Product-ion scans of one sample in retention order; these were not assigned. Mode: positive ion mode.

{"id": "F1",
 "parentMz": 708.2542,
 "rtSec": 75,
 "ions": {"699.2513": 100, "699.7520": 83, "677.2546": 77, "686.2626": 54, "677.7552": 52, "686.7626": 37, "700.2545": 32, "678.2591": 28, "708.2577": 26, "342.1077": 17, "687.2643": 16, "655.2448": 15, "287.0914": 15, "269.0823": 14}}

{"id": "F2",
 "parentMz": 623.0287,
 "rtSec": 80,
 "ions": {"623.0323": 100, "540.0071": 88, "393.9727": 46, "477.9882": 34, "558.0154": 31, "475.9943": 29, "455.9904": 28, "413.9763": 23, "331.9544": 20, "351.9631": 20, "415.9744": 16, "289.9444": 13, "269.9395": 12, "287.9496": 11}}

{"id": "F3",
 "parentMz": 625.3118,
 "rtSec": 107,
 "ions": {"622.0287": 100, "623.0309": 24, "540.0063": 11, "393.9714": 5, "477.9879": 5, "475.9931": 5, "455.9886": 4, "558.0175": 4, "625.3096": 3, "331.9531": 3}}

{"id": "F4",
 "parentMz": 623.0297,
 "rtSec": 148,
 "ions": {"623.0309": 100, "540.0055": 88, "393.9716": 40, "477.9885": 30, "475.9923": 30, "558.0182": 28, "455.9891": 24, "331.9565": 23, "413.9768": 20, "415.9732": 16, "351.9634": 14, "289.9466": 14, "245.9372": 12, "269.9383": 10}}

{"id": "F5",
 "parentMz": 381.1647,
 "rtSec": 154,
 "ions": {"207.0551": 100, "179.0617": 42, "381.1660": 32, "225.0680": 21, "208.0576": 17, "206.0735": 11, "321.1341": 10, "320.1505": 7, "364.1424": 6, "180.0659": 5, "224.0808": 5, "337.1783": 4, "226.0662": 3, "365.1352": 3}}

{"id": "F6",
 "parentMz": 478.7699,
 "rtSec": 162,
 "ions": {"284.1678": 100, "302.1771": 75, "285.1696": 23, "303.1792": 21, "200.0710": 8, "229.1547": 4, "214.0836": 4, "300.1553": 4}}

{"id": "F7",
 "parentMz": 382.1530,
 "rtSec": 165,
 "ions": {"207.0558": 100, "179.0608": 29, "365.1207": 26, "223.0860": 22, "225.0661": 19, "208.0582": 12, "180.0685": 7, "366.1254": 7, "211.0882": 5, "367.1310": 4, "224.0909": 4}}

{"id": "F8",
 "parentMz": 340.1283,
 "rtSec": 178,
 "ions": {"207.0553": 100, "179.0615": 41, "208.0608": 15, "224.0849": 12, "225.0710": 10, "180.0623": 5, "181.0751": 5}}

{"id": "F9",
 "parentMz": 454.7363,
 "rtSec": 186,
 "ions": {"253.2389": 100, "311.2450": 97, "267.2553": 73, "328.2690": 55, "237.1980": 51, "254.2293": 42, "268.2572": 23, "294.2177": 19, "238.2248": 19, "212.2077": 18, "373.7025": 17, "276.1591": 16, "195.1765": 14, "312.2475": 14}}

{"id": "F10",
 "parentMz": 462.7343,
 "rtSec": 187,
 "ions": {"269.2354": 100, "327.2385": 92, "344.2664": 74, "270.2235": 55, "210.1862": 42, "381.7029": 37, "283.2471": 35, "341.1756": 30, "254.2238": 25, "228.1980": 23, "266.2247": 23, "345.2643": 22, "328.2468": 22, "382.2024": 21}}

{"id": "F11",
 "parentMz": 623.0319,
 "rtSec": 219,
 "ions": {"623.0291": 100, "540.0053": 86, "477.9876": 33, "393.9679": 30, "558.0148": 28, "455.9873": 26, "475.9897": 25, "331.9545": 25, "413.9766": 16, "415.9737": 16, "351.9608": 15, "289.9438": 13, "541.0037": 12, "274.9330": 12}}

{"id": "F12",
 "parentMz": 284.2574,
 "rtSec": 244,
 "ions": {"266.2480": 100, "248.2393": 88, "284.2592": 53, "249.2274": 41, "267.2503": 22, "250.2256": 13, "246.2249": 8, "186.0591": 7, "247.2229": 4}}

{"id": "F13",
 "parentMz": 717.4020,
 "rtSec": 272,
 "ions": {"715.3862": 100, "717.4018": 90, "423.2684": 49, "315.1037": 35, "425.2831": 31, "424.2722": 15, "503.2422": 14, "569.3296": 10, "571.3369": 9, "253.1409": 9, "519.2375": 9, "426.2909": 8, "227.1280": 6, "211.1281": 5}}

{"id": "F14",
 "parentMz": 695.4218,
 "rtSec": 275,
 "ions": {"437.1908": 100, "161.1324": 26, "179.1441": 24, "438.1931": 23, "155.1428": 21, "385.2945": 19, "153.1276": 18, "171.1400": 10, "367.2797": 9, "215.1673": 8, "386.2963": 8, "439.2030": 8, "239.0901": 6, "303.1227": 5}}

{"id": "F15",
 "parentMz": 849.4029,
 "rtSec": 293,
 "ions": {"288.1963": 100, "289.2007": 29, "272.2025": 27, "270.1855": 10, "273.2043": 8, "271.1898": 5, "290.2017": 4, "299.2576": 4}}

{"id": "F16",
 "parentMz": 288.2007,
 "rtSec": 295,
 "ions": {"288.1998": 100, "159.0706": 35, "186.0926": 17, "172.0768": 9, "158.0615": 6, "162.0561": 5, "160.0723": 4, "270.1867": 3, "187.0947": 2, "214.1241": 2, "175.0631": 2, "200.1079": 2, "286.1813": 2, "173.0811": 2}}

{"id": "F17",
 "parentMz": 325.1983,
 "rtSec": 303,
 "ions": {"308.2949": 100, "290.2841": 74, "291.2726": 46, "309.2976": 15, "288.2696": 7, "292.2734": 7}}

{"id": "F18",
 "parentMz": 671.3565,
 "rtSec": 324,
 "ions": {"381.2617": 100, "315.1068": 73, "503.2450": 41, "527.3200": 39, "333.1161": 19, "211.1321": 18, "382.2649": 16, "357.1907": 10, "504.2518": 7, "316.1102": 5, "169.0453": 4, "528.3227": 4, "358.1844": 3}}

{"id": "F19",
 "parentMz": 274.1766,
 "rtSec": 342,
 "ions": {"274.1797": 100, "175.0637": 49, "272.1702": 25, "188.0721": 12, "147.0691": 12, "186.0561": 11, "146.0605": 10, "202.0854": 4, "189.0801": 4, "176.0680": 4, "200.0731": 3, "159.0697": 2}}

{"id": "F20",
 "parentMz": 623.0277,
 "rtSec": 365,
 "ions": {"623.0297": 100, "540.0059": 76, "477.9893": 35, "475.9937": 31, "393.9706": 28, "558.0159": 26, "455.9896": 20, "331.9537": 19, "351.9601": 14, "413.9762": 14, "415.9723": 13, "351.2966": 12, "269.9381": 12, "371.9675": 11}}

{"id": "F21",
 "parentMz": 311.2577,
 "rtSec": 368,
 "ions": {"175.0645": 100, "188.0708": 48, "146.0599": 37, "186.0574": 35, "147.0696": 22, "174.0547": 22, "202.0870": 12, "176.0719": 12, "189.0769": 10, "199.0638": 10, "200.0721": 9, "214.0879": 7, "172.0778": 5, "244.1379": 5}}

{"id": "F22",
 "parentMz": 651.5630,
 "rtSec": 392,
 "ions": {"651.5673": 100, "395.3273": 51, "377.3147": 45, "308.1625": 34, "378.3061": 30, "369.3096": 26, "310.1787": 19, "649.5498": 18, "351.2983": 18, "413.3361": 15, "371.3259": 12, "396.3288": 11, "633.5554": 10, "352.2904": 10}}

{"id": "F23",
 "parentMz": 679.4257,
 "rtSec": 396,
 "ions": {"353.2678": 100, "677.5812": 32, "395.3293": 17, "377.3174": 16, "354.2680": 8, "378.3090": 8, "537.4880": 5, "396.3254": 4, "397.3388": 3, "413.3397": 3, "659.5723": 3}}

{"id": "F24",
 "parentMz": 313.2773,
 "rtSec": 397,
 "ions": {"175.0638": 100, "313.2756": 75, "188.0721": 54, "186.0566": 41, "146.0605": 32, "189.0778": 16, "147.0678": 15, "257.2500": 12, "174.0556": 11, "176.0691": 10, "202.0878": 9, "200.0735": 8, "158.0633": 4, "159.0704": 4}}

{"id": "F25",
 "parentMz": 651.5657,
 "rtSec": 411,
 "ions": {"651.5667": 100, "395.3257": 44, "377.3144": 42, "378.3082": 27, "369.3093": 23, "351.3013": 20, "352.2924": 14, "359.3047": 14, "396.3277": 13, "413.3359": 11, "371.3248": 11, "633.5508": 8, "649.5480": 7, "333.2934": 6}}

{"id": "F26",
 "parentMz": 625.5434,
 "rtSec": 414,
 "ions": {"622.0294": 100, "623.0317": 43, "625.5436": 35, "351.2986": 23, "369.3099": 22, "540.0050": 14, "352.2937": 14, "623.5350": 9, "387.3186": 9, "370.3105": 8, "333.2889": 8, "453.2403": 8, "624.0287": 7, "477.9848": 6}}

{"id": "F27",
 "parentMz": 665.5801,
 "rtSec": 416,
 "ions": {"665.5792": 100, "391.3287": 60, "409.3413": 46, "392.3201": 38, "523.4667": 23, "649.5529": 22, "663.5699": 20, "373.3210": 19, "410.3393": 19, "427.3482": 17, "371.3257": 15, "369.3111": 15, "395.3178": 14, "647.5671": 13}}

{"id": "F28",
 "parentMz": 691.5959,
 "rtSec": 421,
 "ions": {"691.5940": 100, "409.3439": 37, "392.3239": 36, "551.5014": 27, "391.3346": 27, "549.4852": 17, "397.3417": 16, "377.3150": 15, "410.3439": 14, "675.5685": 12, "427.3531": 11, "395.3242": 11, "373.3214": 10, "550.4929": 10}}

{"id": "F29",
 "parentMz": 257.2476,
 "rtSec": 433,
 "ions": {"175.0640": 100, "186.0563": 36, "146.0614": 24, "188.0713": 20, "147.0690": 15, "187.0594": 6, "202.0865": 5, "189.0788": 5, "200.0744": 4}}

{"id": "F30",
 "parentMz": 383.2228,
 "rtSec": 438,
 "ions": {"383.2218": 100, "338.3420": 14, "321.3161": 8, "303.3045": 5, "339.3419": 4}}

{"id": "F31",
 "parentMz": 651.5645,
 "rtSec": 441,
 "ions": {"651.5684": 100, "395.3258": 40, "377.3159": 35, "378.3070": 26, "351.3016": 19, "369.3103": 17, "396.3298": 12, "649.5491": 10, "359.3061": 10, "352.2889": 10, "413.3366": 9, "263.2384": 9, "633.5530": 9, "371.3288": 8}}

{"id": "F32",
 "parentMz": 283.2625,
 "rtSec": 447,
 "ions": {"186.0560": 100, "175.0632": 22, "146.0602": 13, "200.0718": 12, "188.0696": 9, "202.0905": 5, "214.0864": 5, "174.0559": 4, "176.0688": 3}}

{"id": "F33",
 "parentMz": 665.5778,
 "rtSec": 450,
 "ions": {"665.5778": 100, "409.3414": 52, "391.3303": 47, "392.3208": 34, "410.3405": 18, "373.3197": 17, "427.3468": 14, "663.5641": 11, "393.3191": 9, "371.3246": 9, "351.2982": 8, "369.3129": 8, "647.5687": 7, "395.3269": 7}}

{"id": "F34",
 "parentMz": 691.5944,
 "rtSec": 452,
 "ions": {"691.5961": 100, "391.3293": 50, "409.3425": 36, "392.3206": 28, "427.3470": 13, "373.3232": 12, "410.3425": 12, "397.3430": 12, "377.3176": 11, "551.4985": 10, "395.3271": 10, "393.3192": 9, "673.5858": 9, "549.4847": 7}}

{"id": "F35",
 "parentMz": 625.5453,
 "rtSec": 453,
 "ions": {"622.0254": 100, "625.5454": 55, "351.2985": 47, "369.3096": 46, "623.5318": 39, "623.0284": 35, "352.2896": 26, "333.2895": 16, "367.2989": 14, "387.3217": 12, "370.3115": 12, "540.0063": 12, "349.2822": 11, "395.3260": 10}}

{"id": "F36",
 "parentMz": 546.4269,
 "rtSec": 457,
 "ions": {"543.3862": 100, "379.2463": 70, "286.1812": 57, "260.1659": 44, "544.3853": 44, "335.2192": 34, "407.2774": 31, "288.1980": 23, "325.1978": 16, "261.1664": 16, "287.1826": 14, "307.1852": 13, "237.1436": 12, "258.1490": 11}}

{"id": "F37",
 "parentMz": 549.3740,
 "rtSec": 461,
 "ions": {"549.3769": 100, "407.2775": 20, "379.2457": 10, "335.2191": 9, "381.2617": 9, "408.2799": 5, "361.2335": 4, "363.2507": 3, "380.2493": 2, "389.2654": 2, "237.1480": 1, "353.2327": 1, "382.2650": 1, "211.1293": 1}}

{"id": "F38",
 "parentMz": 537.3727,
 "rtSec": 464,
 "ions": {"535.3586": 100, "537.3718": 25, "321.2039": 21, "351.2171": 10, "379.2460": 9, "349.2371": 7, "322.2076": 5, "353.2305": 3}}

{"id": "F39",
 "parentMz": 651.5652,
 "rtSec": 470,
 "ions": {"651.5664": 100, "377.3162": 39, "395.3277": 38, "378.3065": 24, "351.3014": 20, "649.5508": 15, "369.3094": 14, "396.3264": 11, "352.2901": 11, "413.3372": 10, "359.3048": 9, "371.3280": 9, "263.2375": 8, "633.5527": 8}}

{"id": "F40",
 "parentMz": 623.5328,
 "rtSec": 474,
 "ions": {"622.0286": 100, "623.5327": 23, "351.2997": 17, "369.3106": 14, "540.0076": 11, "352.2890": 11, "393.9716": 6, "349.2807": 5, "477.9869": 5, "367.2935": 5, "350.2718": 5, "455.9873": 4, "395.3279": 4, "370.3128": 4}}

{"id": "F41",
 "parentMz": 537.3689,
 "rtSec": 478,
 "ions": {"537.3745": 100, "349.2346": 13, "353.2281": 11, "381.2600": 6, "377.2667": 4, "405.2961": 4, "350.2374": 3, "325.1979": 2, "321.2015": 2, "354.2310": 1, "409.2866": 1, "406.2946": 1, "378.2700": 1, "382.2700": 1}}

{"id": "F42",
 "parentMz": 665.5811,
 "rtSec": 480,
 "ions": {"665.5800": 100, "409.3438": 40, "391.3298": 39, "392.3218": 31, "427.3505": 13, "373.3212": 12, "410.3422": 11, "663.5600": 10, "393.3214": 9, "395.3250": 8, "647.5706": 8, "377.3124": 7, "371.3302": 7, "663.4454": 7}}

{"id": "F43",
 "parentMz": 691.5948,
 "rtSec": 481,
 "ions": {"691.5978": 100, "391.3307": 45, "409.3430": 41, "392.3224": 33, "395.3271": 17, "427.3524": 16, "410.3412": 14, "373.3217": 13, "377.3145": 13, "397.3383": 12, "551.4999": 9, "393.3228": 8, "673.5851": 8, "674.5829": 8}}

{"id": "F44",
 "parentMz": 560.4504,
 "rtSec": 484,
 "ions": {"349.2357": 100, "379.2445": 44, "407.2766": 19, "350.2365": 10, "237.1437": 7, "380.2469": 4, "408.2810": 4, "286.1822": 4}}

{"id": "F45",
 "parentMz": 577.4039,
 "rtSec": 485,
 "ions": {"577.4062": 100, "407.2769": 29, "363.2480": 9, "408.2791": 8, "389.2674": 7, "288.1949": 4, "435.3134": 4, "409.2869": 3, "575.3767": 3, "381.2674": 2, "574.4032": 2, "390.2690": 2, "237.1424": 2, "211.1301": 2}}

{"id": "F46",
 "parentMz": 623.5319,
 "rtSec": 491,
 "ions": {"622.0268": 100, "623.5331": 29, "351.2997": 19, "369.3093": 18, "540.0036": 14, "352.2919": 12, "367.2967": 8, "349.2855": 6, "621.4347": 6, "477.9867": 6, "393.9720": 6, "558.0199": 6, "377.3145": 5, "395.3231": 5}}

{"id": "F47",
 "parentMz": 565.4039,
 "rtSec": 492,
 "ions": {"565.4036": 100, "377.2643": 24, "381.2606": 18, "563.3831": 6, "378.2700": 5, "349.2346": 3, "382.2627": 3}}

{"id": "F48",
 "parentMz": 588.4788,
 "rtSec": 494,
 "ions": {"153.1271": 100, "375.2510": 57, "377.2685": 49, "185.1563": 41, "407.2773": 33, "433.2892": 24, "323.2672": 22, "286.1816": 20, "355.2830": 18, "421.2893": 17, "341.2670": 17, "585.3940": 16, "171.1411": 15, "237.1476": 15}}

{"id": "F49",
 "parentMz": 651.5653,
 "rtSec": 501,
 "ions": {"651.5630": 100, "377.3135": 48, "395.3235": 36, "378.3063": 29, "649.5458": 23, "369.3092": 22, "351.2977": 21, "413.3339": 16, "352.2861": 12, "396.3222": 11, "263.2351": 10, "359.3033": 9, "379.3088": 8, "633.5439": 7}}

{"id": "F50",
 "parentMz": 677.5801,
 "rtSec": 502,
 "ions": {"677.5765": 100, "377.3139": 56, "395.3226": 48, "378.3069": 35, "396.3239": 18, "397.3374": 17, "413.3391": 11, "359.3045": 11, "379.3018": 11, "321.2039": 10, "263.2385": 9, "463.3013": 9, "491.3282": 9, "349.2388": 8}}

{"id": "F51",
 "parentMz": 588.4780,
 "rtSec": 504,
 "ions": {"377.2648": 100, "407.2750": 75, "403.2802": 28, "378.2680": 9, "408.2781": 9, "237.1449": 8, "404.2849": 3, "211.1272": 3}}

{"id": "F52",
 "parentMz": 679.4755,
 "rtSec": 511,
 "ions": {"679.4706": 100, "677.5756": 32, "395.3242": 25, "377.3103": 17, "378.3027": 13, "491.3290": 10, "397.3401": 7, "359.3051": 7, "547.3911": 6, "396.3286": 5, "263.2365": 5, "379.3082": 4, "353.2315": 4, "495.3290": 4}}

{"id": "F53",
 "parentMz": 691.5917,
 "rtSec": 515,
 "ions": {"691.5931": 100, "409.3403": 45, "391.3319": 41, "392.3178": 31, "410.3453": 22, "397.3353": 19, "505.3512": 18, "349.2267": 16, "439.2933": 15, "688.5620": 13, "393.3215": 11, "377.2999": 10, "367.2411": 10, "509.3406": 10}}

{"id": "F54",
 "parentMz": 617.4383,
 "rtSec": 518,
 "ions": {"431.3098": 100, "435.3056": 43, "405.2982": 29}}

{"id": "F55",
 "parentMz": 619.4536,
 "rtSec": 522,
 "ions": {"619.4476": 100, "435.3068": 14, "617.4182": 13, "405.2941": 13, "407.2771": 10, "431.3069": 9, "403.2824": 7}}

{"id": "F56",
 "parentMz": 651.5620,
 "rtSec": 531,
 "ions": {"651.5616": 100, "377.3138": 51, "395.3221": 47, "649.5452": 30, "378.3065": 29, "369.3094": 24, "351.2965": 19, "352.2901": 14, "359.3053": 12, "413.3365": 11, "633.5491": 11, "396.3219": 11, "371.3259": 10, "379.3078": 8}}

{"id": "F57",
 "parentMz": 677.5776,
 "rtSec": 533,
 "ions": {"677.5787": 100, "377.3127": 54, "395.3246": 45, "378.3060": 30, "675.4626": 23, "413.3369": 22, "396.3213": 18, "359.3010": 16, "397.3356": 10, "379.3193": 10, "674.5425": 9, "263.2360": 7, "414.3357": 6, "660.5728": 5}}

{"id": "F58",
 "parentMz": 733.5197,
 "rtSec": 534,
 "ions": {"733.5152": 100, "519.3573": 13, "545.3833": 12, "407.2792": 12, "349.2324": 11, "549.3717": 6, "377.2619": 5, "408.2805": 5, "381.2596": 4, "379.2480": 4, "350.2433": 4, "380.2471": 4, "353.2253": 3, "573.4072": 3}}

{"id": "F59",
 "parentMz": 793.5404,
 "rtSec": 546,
 "ions": {"793.5394": 100, "791.5285": 45, "511.2903": 13, "537.3069": 9, "509.2679": 5, "512.2829": 5, "617.5187": 5, "538.3008": 4}}

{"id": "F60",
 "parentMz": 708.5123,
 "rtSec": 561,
 "ions": {"495.2669": 100, "551.3274": 62, "663.4553": 59, "607.3914": 50, "439.2039": 47, "496.2689": 31, "664.4570": 30, "608.3950": 24, "383.1426": 22, "552.3295": 19, "440.2068": 11, "665.4575": 7, "609.3986": 6, "497.2744": 5}}

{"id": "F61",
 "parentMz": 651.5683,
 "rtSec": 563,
 "ions": {"651.5684": 100, "377.3170": 55, "395.3276": 47, "378.3106": 44, "649.5488": 39, "369.3108": 22, "351.3034": 21, "413.3397": 20, "396.3311": 19, "379.3068": 18, "352.2939": 18, "359.3079": 17, "648.4455": 13, "371.3249": 11}}

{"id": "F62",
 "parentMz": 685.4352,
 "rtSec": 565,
 "ions": {"685.4306": 100, "682.1343": 10, "682.4666": 9, "683.1454": 5, "682.7943": 5}}

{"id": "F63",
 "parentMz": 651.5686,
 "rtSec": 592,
 "ions": {"651.5656": 100, "395.3261": 51, "377.3156": 44, "649.5483": 30, "351.3004": 27, "378.3039": 26, "369.3094": 24, "352.2928": 18, "396.3270": 18, "359.3062": 17, "379.3107": 15, "397.3359": 13, "371.3227": 10, "633.5571": 9}}

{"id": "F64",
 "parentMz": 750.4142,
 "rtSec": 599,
 "ions": {"709.3784": 100, "711.3798": 54, "710.3785": 42, "712.3849": 14, "693.3448": 9, "694.3493": 6, "695.3459": 6, "747.4929": 3}}

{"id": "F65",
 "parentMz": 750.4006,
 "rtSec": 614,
 "ions": {"709.3788": 100, "711.3795": 55, "710.3821": 45, "712.3806": 13, "693.3495": 7, "694.3455": 6, "695.3490": 6}}

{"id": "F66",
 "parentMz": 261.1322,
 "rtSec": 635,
 "ions": {"175.0635": 100, "188.0731": 28, "147.0715": 17, "146.0622": 10, "186.0908": 10, "159.0710": 7}}

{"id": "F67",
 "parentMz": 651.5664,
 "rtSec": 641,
 "ions": {"651.5667": 100, "395.3268": 58, "377.3174": 46, "649.5456": 44, "378.3083": 37, "369.3116": 24, "351.3028": 20, "396.3286": 20, "413.3387": 14, "349.2840": 13, "263.2391": 12, "359.3016": 12, "352.2887": 12, "397.3359": 11}}

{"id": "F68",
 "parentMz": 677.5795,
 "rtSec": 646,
 "ions": {"677.5759": 100, "537.4861": 76, "377.3153": 45, "395.3251": 44, "378.3080": 26, "538.4897": 24, "413.3387": 16, "396.3276": 13, "263.2416": 12, "397.3406": 11, "379.3052": 10, "674.5446": 9, "359.3003": 8, "659.5715": 7}}

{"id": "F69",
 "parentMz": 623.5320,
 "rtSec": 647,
 "ions": {"622.0286": 100, "540.0073": 13, "623.5333": 12, "369.3085": 9, "455.9872": 6, "393.9715": 6, "331.9558": 6, "351.3009": 5, "475.9957": 5, "351.9613": 5, "477.9899": 4, "558.0145": 4, "413.9755": 4, "352.2908": 4}}

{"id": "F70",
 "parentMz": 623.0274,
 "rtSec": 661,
 "ions": {"623.0316": 100, "540.0063": 88, "477.9872": 43, "558.0182": 34, "393.9711": 30, "475.9978": 28, "455.9872": 24, "413.9784": 22, "415.9738": 21, "351.9616": 17, "331.9541": 16, "290.9290": 15, "289.9439": 14, "245.9395": 12}}

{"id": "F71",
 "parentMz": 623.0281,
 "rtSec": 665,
 "ions": {"623.0334": 100, "540.0097": 79, "393.9754": 45, "475.9961": 37, "558.0177": 32, "477.9901": 30, "455.9903": 24, "331.9578": 24, "413.9789": 20, "289.9464": 18, "415.9745": 15, "351.9642": 15, "329.9622": 14, "287.9515": 13}}

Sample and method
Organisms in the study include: Streptomyces cattleya RLe1, Streptomyces mobaraensis RLe3, Streptomyces albospinus RLe7, Streptomyces sp. RLe9
Instrument: micrOTOF-Q II
Preparation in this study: Cultures extracted with MeOH/ACN; LC-MS/MS on micrOTOF-Q II.
Treatment: co-culture with Pseudomonas aeruginosa PAO1
Material: culture extract
Extract: MeOH/ACN
Title: Endophytic actinobacteria L ericoides interacting with Pathogens Bs3610 and PAO1
